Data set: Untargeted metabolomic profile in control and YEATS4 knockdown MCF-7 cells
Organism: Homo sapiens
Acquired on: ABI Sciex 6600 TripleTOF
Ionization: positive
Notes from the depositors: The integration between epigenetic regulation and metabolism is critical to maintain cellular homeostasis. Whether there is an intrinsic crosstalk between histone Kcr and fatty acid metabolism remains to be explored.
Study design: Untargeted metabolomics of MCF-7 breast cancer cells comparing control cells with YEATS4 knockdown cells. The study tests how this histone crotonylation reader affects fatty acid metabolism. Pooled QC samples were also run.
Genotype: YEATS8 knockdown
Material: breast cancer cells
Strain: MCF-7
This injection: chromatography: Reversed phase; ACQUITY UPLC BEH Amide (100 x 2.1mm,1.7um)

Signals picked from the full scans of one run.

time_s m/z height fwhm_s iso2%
88 776.553 2.2e3 29 -
88 72.082 1.9e3 6 -
88 112.053 1.6e3 27 -
88 770.600 1.1e4 26 -
88 739.540 9.6e3 23 -
88 736.522 7.3e3 20 -
89 147.082 2.8e3 8 -
89 756.272 2.3e3 10 -
90 272.305 3.1e3 10 -
91 302.317 3.0e3 13 -
91 154.074 2.2e3 8 -
91 750.538 2.0e3 24 -
91 206.099 1.7e3 4 -
91 815.623 1.6e3 16 -
91 107.063 6.3e3 9 -
92 771.603 5.1e3 23 -
93 742.567 8.1e3 24 -
93 258.169 2.6e3 10 -
93 120.084 1.5e3 10 -
94 135.059 6.2e3 8 -
94 84.046 3.5e3 9 -
94 756.264 2.7e3 12 61
94 813.608 1.7e3 11 -
95 803.584 1.7e3 31 -
96 282.291 3.9e3 6 -
96 829.602 2.0e3 28 -
96 801.572 1.5e3 16 -
96 300.301 3.4e3 10 -
96 169.139 1.9e3 7 -
97 753.555 1.1e4 31 -
97 763.626 4.8e3 15 -
97 245.275 4.2e3 17 -
97 743.572 4.2e3 20 -
97 712.519 3.5e3 26 -
97 284.342 1.6e3 21 -
98 748.607 1.4e4 21 -
98 144.069 8.9e3 8 -
98 127.054 1.9e3 5 -
98 74.062 1.4e4 5 -
98 161.097 5.2e3 8 -
